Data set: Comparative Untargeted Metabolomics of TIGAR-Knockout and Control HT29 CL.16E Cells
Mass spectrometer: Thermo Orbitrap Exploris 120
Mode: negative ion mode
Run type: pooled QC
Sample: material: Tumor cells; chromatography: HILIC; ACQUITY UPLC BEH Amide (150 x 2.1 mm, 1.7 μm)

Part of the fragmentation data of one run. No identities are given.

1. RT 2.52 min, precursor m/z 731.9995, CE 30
{87.9730, 56}
{89.9697, 42}
{98.9994, 25}
{125.9468, 48}
{140.9767, 75}
{142.9735, 79}
{193.9800, 40}
{202.0788, 999}
{203.0862, 495}
{253.2156, 32}
{255.2337, 63}
{356.9851, 43}
{357.9814, 40}
{358.9791, 35}
{409.9879, 50}
{410.9835, 25}
{428.3214, 40}
{435.4893, 44}
{462.9832, 29}
{463.9873, 35}
{489.4903, 34}
{517.9811, 30}
{547.6672, 29}

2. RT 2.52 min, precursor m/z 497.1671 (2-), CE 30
{128.8901, 19}
{138.9794, 17}
{140.9757, 37}
{141.9280, 17}
{142.9725, 46}
{171.9839, 169}
{172.9912, 57}
{193.9795, 48}
{195.9763, 29}
{201.0715, 32}
{202.0788, 662}
{203.0860, 310}
{248.9826, 21}
{261.2224, 23}
{281.2461, 19}
{282.2530, 74}
{283.2626, 64}
{301.9848, 40}
{328.4824, 18}
{407.1368, 18}
{417.2101, 54}
{459.1630, 18}
{479.2777, 31}
{497.1672, 999}

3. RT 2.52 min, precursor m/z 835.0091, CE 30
{87.9726, 35}
{125.9472, 39}
{140.9766, 103}
{142.9739, 86}
{152.9964, 32}
{193.9787, 51}
{195.9771, 51}
{202.0788, 999}
{203.0862, 462}
{281.2499, 43}
{283.2654, 86}
{356.9869, 27}
{407.9917, 36}
{408.9889, 38}
{434.4919, 35}
{435.4864, 36}
{459.9946, 30}
{460.9938, 101}
{461.9898, 115}
{462.3231, 31}
{462.9920, 105}
{463.9959, 30}
{486.4951, 50}
{487.4892, 110}
{488.4896, 139}
{489.4913, 112}
{490.4868, 41}
{496.3233, 56}
{496.9960, 38}
{497.6591, 51}
{498.3273, 40}
{498.9876, 62}
{513.9970, 49}
{514.9935, 40}
{515.9971, 53}
{516.9896, 34}

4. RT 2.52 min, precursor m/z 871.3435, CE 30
{92.9284, 76}
{94.9248, 26}
{110.8995, 61}
{112.8967, 25}
{140.9756, 47}
{142.9729, 37}
{202.0554, 48}
{202.0788, 999}
{203.0863, 427}
{246.3029, 20}
{262.7957, 20}
{281.2502, 26}
{392.3197, 25}
{408.6562, 39}
{435.4935, 24}
{460.9876, 38}
{461.9966, 27}
{462.9910, 48}
{487.4896, 26}
{488.4955, 36}
{489.4904, 47}
{490.4866, 51}
{491.8034, 24}
{516.9909, 33}
{541.5062, 37}
{542.4921, 36}
{569.9958, 24}
{639.6490, 33}

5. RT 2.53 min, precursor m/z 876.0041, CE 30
{92.9284, 66}
{94.9256, 45}
{123.9498, 31}
{140.9761, 55}
{142.9731, 42}
{144.9700, 37}
{195.9773, 33}
{202.0788, 999}
{203.0867, 434}
{237.7931, 29}
{261.7924, 27}
{411.9850, 42}
{438.1341, 34}
{479.0700, 30}
{490.4955, 44}
{492.4901, 56}
{497.6634, 48}
{498.3289, 43}
{498.9882, 40}
{499.6507, 37}
{515.3271, 48}
{544.4884, 40}

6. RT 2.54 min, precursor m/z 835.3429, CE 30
{87.9726, 226}
{92.9282, 262}
{123.9492, 241}
{140.9757, 847}
{142.9729, 638}
{152.9960, 290}
{193.9789, 303}
{195.9759, 260}
{202.0788, 999}
{203.0858, 555}
{281.2487, 306}
{283.2654, 433}
{407.9863, 294}
{409.9857, 310}
{434.4896, 350}
{435.4889, 470}
{436.4886, 369}
{459.9920, 238}
{460.9918, 766}
{461.9915, 910}
{462.9888, 775}
{463.9869, 362}
{479.9916, 294}
{487.4944, 412}
{488.4922, 672}
{489.4906, 649}
{490.4890, 287}
{496.3261, 240}
{496.9936, 361}
{497.6570, 574}
{498.3270, 314}
{498.9925, 245}
{513.9982, 224}
{514.9913, 323}
{515.9932, 483}
{516.9891, 310}

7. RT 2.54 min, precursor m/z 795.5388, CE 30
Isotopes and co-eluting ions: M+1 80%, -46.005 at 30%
{92.9279, 61}
{168.0429, 49}
{202.0788, 198}
{203.0865, 99}
{224.0685, 29}
{253.2171, 431}
{254.2204, 130}
{255.2327, 375}
{256.2362, 81}
{279.2330, 55}
{280.2355, 23}
{281.2484, 999}
{282.2518, 276}
{283.2575, 33}
{480.3081, 28}
{744.5536, 25}
{745.5583, 20}

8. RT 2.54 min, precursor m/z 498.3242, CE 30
{70.9461, 98}
{87.9730, 67}
{89.9699, 45}
{123.9493, 31}
{125.9466, 31}
{140.9762, 128}
{142.9732, 102}
{144.9709, 40}
{171.9837, 147}
{172.9894, 60}
{193.9791, 97}
{195.9768, 114}
{197.9733, 56}
{202.0788, 999}
{202.1019, 60}
{203.0861, 437}
{246.9849, 39}
{248.9808, 67}
{250.9773, 42}
{283.2641, 86}
{299.9856, 39}
{301.9829, 72}
{303.9769, 29}
{332.2944, 28}
{484.1688, 27}

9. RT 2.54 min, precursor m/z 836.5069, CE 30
{92.9278, 165}
{123.9497, 82}
{125.9466, 76}
{140.9758, 273}
{142.9725, 189}
{193.9798, 95}
{195.9756, 157}
{202.0788, 999}
{203.0863, 474}
{283.2649, 69}
{407.9888, 84}
{409.9864, 77}
{434.4932, 117}
{435.4912, 111}
{436.4891, 117}
{460.9932, 134}
{461.9892, 212}
{462.9871, 233}
{463.9840, 184}
{464.9871, 72}
{479.9920, 90}
{481.3207, 75}
{481.9875, 75}
{487.4951, 101}
{488.4917, 224}
{489.4909, 212}
{490.4905, 119}
{491.4885, 145}
{497.6592, 91}
{498.3248, 193}
{498.9886, 115}
{499.6605, 92}
{515.9945, 130}
{516.9894, 74}
{517.9960, 95}
{542.4945, 108}

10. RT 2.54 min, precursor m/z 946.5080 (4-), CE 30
{202.0788, 999}
{203.0864, 665}
{499.6560, 292}
{500.3246, 209}
{607.6593, 198}
{624.0022, 265}
{624.6594, 243}
{625.3305, 218}
{641.6693, 196}
{642.3304, 356}
{642.6533, 236}
{642.9875, 572}
{643.6663, 282}
{643.9914, 275}
{644.3320, 251}
{659.3346, 369}
{659.9940, 560}
{660.3242, 223}
{660.6687, 307}
{660.9950, 260}
{661.3250, 499}
{661.9918, 267}
{677.0010, 255}
{677.6635, 323}
{678.3273, 438}
{678.6654, 222}
{678.9940, 354}
{679.6677, 234}
{695.3378, 474}
{695.9962, 460}
{696.3276, 194}
{696.6596, 632}
{697.3324, 454}
{697.6576, 201}
{697.9991, 226}
{698.3232, 195}

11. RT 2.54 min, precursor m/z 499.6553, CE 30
{70.9462, 84}
{72.9433, 44}
{87.9726, 56}
{123.9495, 32}
{140.9759, 77}
{142.9733, 106}
{144.9698, 49}
{171.9834, 37}
{193.9788, 71}
{195.9763, 85}
{197.9727, 50}
{201.0712, 43}
{202.0553, 67}
{202.0788, 999}
{202.1020, 62}
{203.0862, 421}
{248.9798, 60}
{301.9846, 36}
{303.2316, 38}
{376.7062, 33}

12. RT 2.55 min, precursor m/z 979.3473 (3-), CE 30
{202.0788, 332}
{203.0874, 195}
{426.9887, 124}
{427.6607, 101}
{444.6566, 133}
{445.3227, 196}
{445.9879, 107}
{461.6592, 115}
{462.3232, 256}
{462.9894, 226}
{463.6515, 182}
{464.3246, 105}
{479.3285, 257}
{479.9918, 478}
{480.3246, 96}
{480.6566, 595}
{480.9877, 104}
{481.3227, 505}
{481.9887, 259}
{482.6540, 145}
{496.9933, 442}
{497.3265, 98}
{497.6597, 599}
{497.9793, 130}
{498.3254, 999}
{498.6511, 246}
{498.9897, 996}
{499.3202, 135}
{499.6561, 644}
{499.9829, 160}
{500.3225, 396}
{500.9852, 125}
{515.3298, 103}
{515.9890, 138}
{516.6591, 242}
{517.3221, 116}

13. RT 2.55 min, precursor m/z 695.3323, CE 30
{87.9728, 90}
{89.9700, 74}
{118.1249, 31}
{123.9494, 81}
{125.9468, 95}
{140.9761, 139}
{142.9729, 179}
{144.9706, 40}
{164.9712, 31}
{167.9144, 31}
{193.9792, 40}
{195.9775, 117}
{202.0788, 999}
{203.0862, 519}
{253.2178, 270}
{302.9855, 48}
{354.9860, 192}
{355.9831, 329}
{356.9828, 274}
{357.9794, 126}
{407.9904, 40}
{408.9863, 81}
{409.9860, 116}
{410.4713, 34}
{410.9855, 129}
{436.4895, 75}
{437.4896, 55}
{462.9919, 64}
{464.9873, 40}
{540.6428, 34}

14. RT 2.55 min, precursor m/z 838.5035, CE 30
{89.9701, 88}
{92.9281, 172}
{94.9255, 80}
{108.9020, 279}
{123.9499, 106}
{125.9471, 83}
{140.9761, 232}
{142.9728, 206}
{193.9801, 95}
{195.9771, 127}
{202.0788, 999}
{203.0863, 404}
{253.2173, 79}
{356.9850, 81}
{409.9881, 127}
{435.4922, 86}
{437.4895, 85}
{438.4832, 82}
{461.9918, 79}
{462.9901, 202}
{463.9895, 186}
{464.9888, 186}
{481.9912, 129}
{482.6550, 80}
{488.4920, 142}
{489.4924, 170}
{490.4874, 206}
{491.4889, 138}
{498.9916, 173}
{499.6559, 109}
{500.3241, 80}
{515.9909, 97}
{516.9919, 101}
{517.9899, 201}
{518.9901, 97}
{544.4933, 93}

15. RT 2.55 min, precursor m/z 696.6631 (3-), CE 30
{195.9769, 72}
{197.9735, 76}
{201.0706, 63}
{202.0788, 999}
{203.0861, 570}
{253.2168, 591}
{277.2182, 127}
{329.4852, 156}
{330.4822, 130}
{355.9868, 115}
{356.9848, 181}
{357.9829, 113}
{382.4831, 131}
{383.4846, 166}
{384.4835, 130}
{385.4792, 109}
{408.9818, 87}
{409.9826, 217}
{410.2676, 68}
{410.9847, 169}
{411.9842, 183}
{435.4908, 123}
{436.4884, 185}
{437.4829, 265}
{438.4877, 129}
{439.4855, 134}
{461.9923, 74}
{462.9919, 193}
{463.9897, 174}
{464.4750, 102}
{464.9865, 167}
{465.4718, 74}
{490.4890, 86}
{491.4873, 102}
{646.4852, 206}
{647.4875, 93}

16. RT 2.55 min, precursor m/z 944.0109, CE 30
{140.9758, 314}
{142.9729, 323}
{202.0788, 393}
{496.9915, 306}
{497.6586, 602}
{498.3235, 754}
{498.9892, 716}
{499.6551, 565}
{500.3209, 279}
{515.3268, 569}
{515.9921, 865}
{516.6570, 942}
{517.3242, 709}
{517.9890, 462}
{518.6553, 275}
{532.9942, 281}
{533.6612, 401}
{534.3258, 526}
{534.9917, 412}
{535.6584, 325}
{550.6614, 512}
{551.3273, 754}
{551.9932, 999}
{552.6582, 836}
{553.3246, 618}
{553.9909, 399}
{568.9960, 338}
{569.6616, 398}
{570.3263, 279}
{570.9926, 333}
{586.6635, 372}
{587.3285, 609}
{587.9948, 565}
{588.6592, 470}
{589.3257, 282}
{604.9970, 361}

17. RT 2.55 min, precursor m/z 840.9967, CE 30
{87.9729, 50}
{92.9282, 38}
{94.9257, 111}
{108.9021, 757}
{110.8991, 276}
{135.9458, 40}
{140.9764, 96}
{142.9733, 114}
{144.9703, 57}
{195.9774, 49}
{202.0562, 48}
{202.0788, 999}
{202.1022, 57}
{203.0862, 455}
{253.2174, 211}
{255.2348, 137}
{281.2499, 91}
{301.2182, 63}
{303.2315, 41}
{329.2517, 38}
{438.4819, 47}
{463.9900, 90}
{464.9877, 104}
{465.9847, 75}
{467.4671, 41}
{490.4900, 64}
{491.4910, 70}
{491.9735, 36}
{492.4871, 45}
{492.9692, 40}
{493.4864, 52}
{493.9709, 47}
{500.9879, 76}
{517.9813, 47}
{545.4855, 37}
{716.5392, 40}

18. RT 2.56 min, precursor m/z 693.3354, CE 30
{77.0700, 28}
{87.9729, 62}
{89.9697, 44}
{123.9494, 39}
{125.9474, 32}
{134.0152, 33}
{140.9763, 123}
{142.9736, 61}
{193.9789, 62}
{195.9778, 45}
{201.0699, 38}
{202.0554, 60}
{202.0788, 999}
{203.0862, 479}
{337.1039, 26}
{353.9857, 103}
{354.9865, 101}
{355.9833, 165}
{356.9862, 45}
{406.9926, 48}
{407.9881, 65}
{408.9865, 66}
{409.9882, 69}
{410.9813, 29}
{434.4879, 40}
{435.4895, 61}
{461.9878, 40}
{463.9871, 31}

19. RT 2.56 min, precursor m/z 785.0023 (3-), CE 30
{167.4800, 53}
{195.9770, 71}
{202.0788, 999}
{202.1017, 59}
{203.0862, 533}
{281.2492, 84}
{392.3216, 59}
{436.4975, 47}
{438.4887, 59}
{462.9885, 110}
{463.9893, 75}
{464.9870, 106}
{488.4920, 80}
{489.4974, 138}
{490.4893, 126}
{491.4895, 127}
{498.9949, 74}
{499.6542, 78}
{515.9926, 52}
{516.9943, 66}
{517.9908, 99}
{518.9879, 87}
{532.2087, 47}
{683.3831, 50}

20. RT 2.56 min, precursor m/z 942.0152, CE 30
{135.9452, 302}
{140.9759, 372}
{142.9730, 287}
{184.9371, 265}
{202.0788, 982}
{203.0864, 420}
{426.9880, 311}
{496.3245, 316}
{496.9944, 560}
{497.6588, 737}
{498.3238, 708}
{498.9892, 414}
{513.9945, 354}
{514.6601, 654}
{515.3270, 934}
{515.9926, 929}
{516.6573, 530}
{532.3276, 425}
{532.9941, 497}
{533.6605, 636}
{534.3240, 563}
{549.3330, 310}
{549.9960, 589}
{550.6620, 999}
{551.3281, 763}
{551.9935, 752}
{552.6600, 379}
{567.6650, 309}
{568.3314, 402}
{568.9946, 513}
{569.6591, 459}
{585.3308, 295}
{585.9982, 505}
{586.6638, 653}
{587.3303, 483}
{604.3319, 327}

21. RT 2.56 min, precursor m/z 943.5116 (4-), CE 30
{202.0788, 996}
{203.0859, 804}
{497.6619, 266}
{498.3228, 436}
{498.9922, 287}
{499.6592, 248}
{587.9965, 284}
{604.9984, 296}
{605.6595, 450}
{606.3317, 246}
{622.0007, 416}
{623.3274, 427}
{624.0010, 332}
{624.6628, 245}
{639.6659, 556}
{640.3303, 685}
{640.9974, 852}
{641.6556, 476}
{642.3332, 270}
{657.3358, 452}
{657.9938, 512}
{658.6599, 670}
{659.3301, 777}
{659.6620, 265}
{659.9969, 528}
{660.6652, 342}
{675.6647, 528}
{676.3302, 545}
{676.9980, 475}
{677.6616, 393}
{692.6724, 264}
{693.3328, 560}
{694.0013, 761}
{694.6636, 999}
{695.3341, 599}
{695.9988, 529}

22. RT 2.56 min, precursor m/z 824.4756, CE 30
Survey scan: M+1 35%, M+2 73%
{92.9280, 999}
{94.9251, 258}
{202.0788, 628}
{202.1019, 33}
{203.0862, 255}
{253.2188, 40}
{281.2483, 215}
{282.2517, 136}
{283.2555, 34}
{303.2324, 20}

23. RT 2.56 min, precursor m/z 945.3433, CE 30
{202.0788, 999}
{203.0862, 503}
{498.3226, 128}
{498.9908, 210}
{499.6550, 235}
{500.3162, 190}
{515.3251, 138}
{515.9963, 317}
{516.6577, 342}
{517.3240, 303}
{517.6528, 155}
{517.9866, 268}
{518.6542, 174}
{519.3216, 137}
{534.3231, 199}
{534.9890, 245}
{535.6546, 191}
{536.3256, 139}
{551.3257, 241}
{551.9937, 432}
{552.3239, 133}
{552.6587, 497}
{552.9819, 173}
{553.3253, 440}
{553.6530, 148}
{553.9879, 371}
{554.6560, 155}
{570.3303, 158}
{570.9893, 295}
{587.3289, 137}
{587.9909, 215}
{588.6595, 245}
{588.9882, 134}
{589.3292, 269}
{589.9917, 131}
{606.3321, 128}

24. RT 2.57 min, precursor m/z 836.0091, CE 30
{87.9726, 263}
{92.9281, 320}
{123.9491, 248}
{140.9759, 858}
{142.9729, 629}
{193.9788, 266}
{195.9760, 336}
{202.0788, 999}
{203.0860, 480}
{281.2487, 222}
{407.9877, 229}
{408.9869, 184}
{409.9865, 270}
{434.4886, 236}
{435.4877, 430}
{436.4865, 394}
{460.9908, 499}
{461.9892, 712}
{462.9893, 853}
{463.9881, 472}
{464.9861, 179}
{479.3284, 179}
{479.9914, 351}
{481.3243, 239}
{487.4955, 300}
{488.4926, 619}
{489.4906, 679}
{490.4879, 498}
{496.9926, 331}
{497.6605, 478}
{498.3236, 444}
{498.9909, 439}
{499.6568, 276}
{514.9916, 352}
{515.9919, 545}
{516.9921, 317}

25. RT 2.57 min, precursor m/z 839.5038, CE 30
{89.9698, 82}
{92.9283, 127}
{94.9256, 101}
{108.9018, 458}
{135.9451, 83}
{140.9758, 196}
{142.9730, 274}
{144.9705, 122}
{195.9767, 96}
{197.9743, 100}
{202.0788, 999}
{203.0858, 519}
{253.2184, 95}
{437.4902, 100}
{461.9902, 104}
{462.9888, 156}
{463.9833, 185}
{464.4717, 82}
{464.9871, 241}
{465.9846, 151}
{466.4676, 104}
{480.6546, 79}
{481.9869, 81}
{489.4906, 170}
{490.4879, 240}
{491.4868, 175}
{492.4842, 108}
{498.3243, 84}
{498.9895, 116}
{499.6553, 146}
{500.3213, 159}
{500.9892, 98}
{515.9905, 82}
{517.9926, 110}
{518.9892, 122}
{519.9852, 79}

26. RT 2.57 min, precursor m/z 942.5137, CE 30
{202.0788, 999}
{203.0866, 441}
{426.3237, 83}
{496.9914, 105}
{497.6646, 103}
{498.3233, 203}
{498.9889, 175}
{499.6598, 78}
{514.0000, 104}
{514.6647, 136}
{515.3282, 150}
{515.9916, 265}
{516.6569, 164}
{517.3288, 97}
{532.3299, 132}
{533.0004, 123}
{533.6583, 141}
{534.3220, 159}
{549.9971, 169}
{550.6606, 157}
{550.9870, 77}
{551.3277, 351}
{551.6574, 86}
{551.9974, 210}
{552.6603, 142}
{553.3245, 86}
{568.3327, 120}
{568.9960, 75}
{569.6596, 113}
{586.0004, 135}
{586.6624, 97}
{587.3325, 154}
{587.9992, 101}
{604.3370, 110}
{604.9980, 105}
{622.6653, 81}

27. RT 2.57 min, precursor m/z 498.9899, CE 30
{70.9462, 115}
{72.9434, 46}
{87.9728, 47}
{89.9695, 37}
{125.9463, 62}
{140.9765, 134}
{142.9730, 96}
{144.9701, 62}
{171.9838, 126}
{172.9883, 71}
{193.9793, 84}
{195.9769, 132}
{197.9735, 48}
{202.0788, 999}
{202.1021, 46}
{203.0864, 483}
{248.9799, 68}
{250.9776, 36}
{299.9873, 46}
{303.9819, 57}
{318.9038, 29}
{354.9869, 31}
{356.9845, 32}
{390.3761, 26}

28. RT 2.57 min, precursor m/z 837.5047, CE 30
{87.9729, 82}
{92.9285, 79}
{108.9023, 131}
{123.9495, 88}
{140.9758, 265}
{142.9728, 241}
{144.9701, 77}
{193.9800, 83}
{195.9772, 128}
{202.0788, 999}
{203.0859, 529}
{409.9874, 89}
{436.4891, 87}
{437.4872, 85}
{460.9941, 73}
{461.9886, 152}
{462.9877, 267}
{463.9863, 245}
{464.9877, 92}
{479.9917, 98}
{481.3251, 116}
{481.9891, 81}
{487.4921, 91}
{488.4932, 195}
{489.4895, 235}
{490.4879, 258}
{491.4862, 174}
{497.6588, 84}
{498.3206, 190}
{498.9910, 225}
{499.6560, 122}
{514.9974, 92}
{515.9922, 152}
{516.9917, 106}
{517.9911, 130}
{544.4911, 78}

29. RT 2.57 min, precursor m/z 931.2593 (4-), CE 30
{202.0788, 999}
{203.0866, 759}
{570.3168, 101}
{587.3288, 173}
{587.9913, 88}
{605.0034, 83}
{605.6703, 122}
{606.3278, 257}
{606.9996, 163}
{622.6584, 110}
{623.3313, 176}
{623.6544, 93}
{624.0049, 190}
{624.6602, 241}
{625.3302, 104}
{640.3333, 127}
{640.6632, 108}
{641.0035, 198}
{641.3339, 155}
{641.6611, 421}
{641.9941, 82}
{642.3359, 153}
{642.6533, 151}
{642.9944, 87}
{643.6634, 174}
{657.3438, 128}
{658.0041, 161}
{658.6637, 183}
{659.3311, 181}
{659.6585, 90}
{660.0054, 211}
{660.6652, 249}
{677.0022, 208}
{694.6675, 105}
{695.3401, 89}
{696.0126, 91}

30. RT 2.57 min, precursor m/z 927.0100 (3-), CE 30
{202.0788, 999}
{203.0866, 716}
{294.8584, 52}
{347.8444, 51}
{426.9949, 58}
{445.3199, 92}
{445.9921, 78}
{446.6572, 68}
{462.3293, 98}
{462.9895, 65}
{463.6610, 130}
{480.6574, 77}
{481.3275, 98}
{500.3240, 71}
{614.5671, 52}
{621.3477, 64}
{794.9521, 59}
{2060.0920, 58}

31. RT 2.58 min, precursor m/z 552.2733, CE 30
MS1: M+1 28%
{59.0139, 108}
{70.9460, 367}
{72.9430, 183}
{78.9590, 187}
{87.9727, 123}
{89.9697, 106}
{123.9496, 88}
{125.9467, 107}
{140.0117, 550}
{140.9758, 374}
{142.9727, 427}
{144.9702, 73}
{152.9959, 70}
{193.9798, 213}
{195.9758, 342}
{196.0377, 314}
{197.9735, 116}
{202.0552, 58}
{202.0788, 999}
{203.0859, 460}
{229.1966, 150}
{242.0441, 319}
{246.9830, 60}
{248.9802, 106}
{250.9772, 69}
{253.2177, 310}
{261.2215, 132}
{283.2421, 560}
{284.2471, 83}
{300.9852, 82}
{301.9824, 190}
{302.9801, 134}
{303.9799, 175}
{327.2329, 673}
{328.2375, 107}
{462.9890, 77}

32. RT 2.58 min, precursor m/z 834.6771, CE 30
{87.9731, 74}
{140.9756, 141}
{142.9729, 61}
{152.9963, 52}
{193.9792, 41}
{195.9777, 31}
{202.0788, 999}
{202.1015, 56}
{203.0860, 515}
{281.2478, 60}
{283.2646, 110}
{408.9913, 32}
{434.4950, 56}
{435.4876, 52}
{459.9932, 46}
{460.9963, 84}
{461.9890, 149}
{462.9928, 95}
{479.9913, 47}
{487.4942, 104}
{488.4951, 119}
{489.4945, 108}
{495.6638, 45}
{496.9968, 44}
{498.3232, 48}
{513.9968, 45}
{514.9925, 79}
{515.9937, 77}
{541.4965, 40}

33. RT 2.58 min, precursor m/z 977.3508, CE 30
{118.8694, 27}
{202.0788, 999}
{202.1019, 41}
{203.0861, 553}
{292.0106, 28}
{407.9930, 42}
{409.9821, 30}
{414.2945, 29}
{420.9954, 30}
{425.6599, 39}
{426.3235, 90}
{426.9881, 74}
{428.3217, 36}
{443.3275, 44}
{443.9899, 35}
{444.6550, 49}
{462.3346, 38}
{930.8672, 32}

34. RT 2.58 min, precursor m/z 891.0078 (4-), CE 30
{202.0788, 999}
{203.0859, 725}
{296.0362, 60}
{314.1233, 66}
{352.5204, 65}
{462.9930, 87}
{516.6590, 122}
{550.6565, 114}
{551.3271, 65}
{551.9960, 110}
{553.3249, 76}
{586.6693, 124}
{587.3282, 143}
{587.9903, 88}
{588.6686, 75}
{604.3398, 130}
{604.9875, 87}
{605.6626, 149}
{606.9954, 139}
{622.0051, 82}
{622.6621, 123}
{623.9941, 150}
{641.0062, 110}
{1569.6315, 74}

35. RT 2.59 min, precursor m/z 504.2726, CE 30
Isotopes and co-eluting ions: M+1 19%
{76.0887, 23}
{140.0119, 27}
{201.0706, 28}
{202.0553, 54}
{202.0788, 999}
{203.0860, 469}
{279.2331, 645}
{279.2698, 43}
{280.2364, 74}

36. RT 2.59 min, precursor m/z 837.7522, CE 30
{87.9729, 80}
{92.9282, 82}
{108.9024, 97}
{123.9499, 82}
{140.9756, 299}
{142.9731, 221}
{144.9699, 60}
{195.9763, 111}
{202.0788, 999}
{203.0865, 461}
{356.9838, 65}
{408.9859, 74}
{409.9850, 125}
{435.4924, 92}
{436.4875, 105}
{437.4870, 88}
{461.9907, 179}
{462.9904, 210}
{463.9861, 174}
{464.9865, 172}
{479.9933, 65}
{481.9866, 60}
{488.4929, 149}
{489.4885, 159}
{490.4881, 249}
{490.9738, 60}
{491.4858, 135}
{496.9914, 61}
{497.6587, 61}
{498.3271, 113}
{498.9909, 169}
{499.6573, 167}
{500.3188, 125}
{515.9928, 107}
{516.9929, 121}
{517.9929, 114}

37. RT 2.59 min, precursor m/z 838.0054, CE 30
{87.9726, 234}
{92.9281, 318}
{108.9020, 398}
{140.9757, 571}
{142.9729, 511}
{144.9699, 206}
{193.9791, 189}
{195.9761, 285}
{202.0788, 999}
{203.0866, 527}
{409.9844, 234}
{410.9814, 166}
{435.4920, 188}
{436.4861, 248}
{437.4876, 224}
{461.9920, 267}
{462.9884, 703}
{463.6544, 169}
{463.9869, 570}
{464.9837, 455}
{480.6589, 242}
{481.9866, 187}
{482.6537, 216}
{488.4935, 334}
{489.4909, 600}
{490.4897, 593}
{491.4890, 389}
{492.4870, 195}
{497.6600, 280}
{498.3255, 320}
{498.9907, 545}
{499.6549, 350}
{500.3234, 378}
{515.9919, 310}
{516.9907, 371}
{517.9904, 267}

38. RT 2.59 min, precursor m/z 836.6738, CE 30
{87.9732, 77}
{92.9285, 124}
{123.9497, 68}
{125.9461, 79}
{140.9756, 245}
{142.9729, 171}
{193.9801, 82}
{195.9764, 139}
{202.0788, 999}
{203.0860, 550}
{281.2501, 76}
{408.9875, 83}
{409.9839, 117}
{435.4919, 120}
{436.4884, 117}
{437.4911, 73}
{445.3210, 66}
{460.9937, 129}
{461.9875, 206}
{462.9898, 288}
{463.9901, 197}
{464.9861, 77}
{480.6534, 66}
{481.3237, 81}
{487.4954, 98}
{488.4916, 218}
{489.4895, 241}
{490.4885, 174}
{491.4855, 74}
{498.3260, 175}
{498.9936, 164}
{499.6595, 86}
{514.9954, 139}
{515.9938, 190}
{516.9880, 134}
{541.4968, 80}

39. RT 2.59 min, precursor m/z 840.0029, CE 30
{89.9701, 55}
{92.9280, 82}
{94.9254, 71}
{108.9019, 412}
{110.8997, 111}
{125.9475, 59}
{135.9454, 56}
{140.9751, 139}
{142.9725, 173}
{144.9707, 90}
{195.9776, 93}
{197.9739, 90}
{202.0788, 999}
{202.1021, 55}
{203.0862, 508}
{253.2186, 101}
{281.2498, 72}
{409.9903, 59}
{437.4881, 61}
{462.9897, 130}
{463.9884, 138}
{464.9876, 141}
{465.9851, 106}
{466.4727, 51}
{481.9904, 64}
{482.6534, 63}
{489.4898, 54}
{490.4938, 89}
{491.4883, 69}
{492.4859, 91}
{493.4867, 52}
{493.9673, 52}
{498.9864, 62}
{500.9879, 104}
{501.6505, 52}
{517.9949, 78}

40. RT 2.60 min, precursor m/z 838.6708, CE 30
{92.9280, 216}
{94.9250, 170}
{108.9019, 415}
{125.9463, 172}
{140.9761, 454}
{142.9728, 470}
{144.9702, 195}
{193.9790, 144}
{195.9760, 270}
{202.0788, 999}
{203.0861, 446}
{253.2180, 141}
{409.9844, 141}
{435.4885, 144}
{436.4863, 224}
{437.4845, 246}
{461.9916, 258}
{462.9884, 433}
{463.9861, 468}
{464.9862, 455}
{465.9848, 209}
{481.3235, 151}
{481.9881, 169}
{488.4903, 216}
{489.4900, 311}
{490.4870, 426}
{491.4890, 354}
{492.4861, 170}
{498.3241, 205}
{498.9887, 251}
{499.6559, 385}
{500.3208, 368}
{500.9885, 144}
{515.9897, 217}
{516.9891, 176}
{517.9875, 270}
